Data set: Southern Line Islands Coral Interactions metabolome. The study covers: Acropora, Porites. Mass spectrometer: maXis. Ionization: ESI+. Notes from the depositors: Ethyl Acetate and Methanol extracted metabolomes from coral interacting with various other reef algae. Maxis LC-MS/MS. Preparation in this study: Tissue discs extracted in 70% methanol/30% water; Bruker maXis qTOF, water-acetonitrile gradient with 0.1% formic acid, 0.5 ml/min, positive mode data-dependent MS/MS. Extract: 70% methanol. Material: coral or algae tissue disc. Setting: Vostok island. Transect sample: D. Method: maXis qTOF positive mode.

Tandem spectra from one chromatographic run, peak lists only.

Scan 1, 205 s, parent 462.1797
451.2784 39
444.2908 39
411.0537 39
366.7435 34
345.1281 34
336.8823 33
324.1099 35
299.0911 32
262.2013 38
219.1522 43
161.0974 39
153.0898 34
152.0928 44
136.0889 100

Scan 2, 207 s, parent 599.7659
534.8436 36
456.9197 49
412.1804 35
412.1320 35
340.9465 39
311.1939 35
216.1306 79
173.1325 48
163.1020 41
152.0886 42
149.0824 38
136.0892 100
106.0692 35
84.8794 52

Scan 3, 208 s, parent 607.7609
581.1036 38
532.8890 43
513.1700 50
510.1893 36
505.1529 42
459.8730 61
430.9128 55
396.0399 46
367.1096 37
152.0882 100
136.0900 55
135.0604 37
134.0583 43
112.0712 54

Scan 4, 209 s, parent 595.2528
576.6211 39
552.2825 39
490.4271 47
487.0432 50
477.0488 53
467.9198 50
447.2957 47
281.3519 37
232.1363 36
231.1487 35
161.0923 37
152.0875 96
137.0921 36
136.0884 100

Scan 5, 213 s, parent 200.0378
179.0150 47
175.0099 34
174.1265 31
158.0074 48
156.9963 63
149.0581 35
140.9904 31
138.9898 82
120.9771 100
116.9977 33
110.9749 42
107.0123 28
102.9721 36
90.1200 33

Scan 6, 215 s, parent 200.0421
181.1243 41
176.0098 36
175.9568 39
175.0126 46
156.9897 100
152.9864 37
141.9730 38
138.9784 91
126.0062 37
125.0251 36
123.9723 36
120.9800 95
117.0055 38
96.9554 41

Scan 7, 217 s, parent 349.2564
349.2578 100
347.2455 27
319.9522 43
313.9282 30
269.1735 30
267.9763 27
248.9239 36
215.1602 28
206.9253 27
197.1175 32
174.0977 35
147.1420 31
130.9242 32
120.1060 31

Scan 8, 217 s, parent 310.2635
310.2630 100
308.2528 70
304.2387 49
274.1535 47
263.0045 52
250.2242 43
249.2224 40
225.1199 45
222.2330 44
218.9548 39
208.2101 40
192.1745 46
150.1219 44
148.1066 49

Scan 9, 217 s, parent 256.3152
237.0047 48
234.9851 67
216.9853 46
212.9673 100
211.0372 50
201.9902 52
198.0380 41
186.9567 46
177.1655 51
171.1373 48
167.9573 41
141.0164 45
102.1135 43
97.0508 42

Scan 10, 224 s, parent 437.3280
437.3276 100
420.9513 8
397.9674 7
387.0561 9
366.3777 7
345.9263 7
334.2029 8
268.0121 9
233.1807 7
227.1923 9
214.2124 8
140.0867 7
130.1146 7
121.1233 7

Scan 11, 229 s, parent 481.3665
481.3628 100
454.3620 12
418.3987 12
372.9063 14
367.9720 14
344.9940 14
278.0928 18
243.9371 12
217.1238 14
185.1350 13
153.1342 13
149.0848 13
137.1131 14
136.1034 13

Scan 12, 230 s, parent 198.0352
183.0124 37
175.0159 88
169.1083 42
162.9698 35
158.9948 37
156.9929 100
138.9783 66
136.9989 51
134.9702 38
122.9738 39
120.9798 71
107.1111 43
107.0164 35
105.9155 37
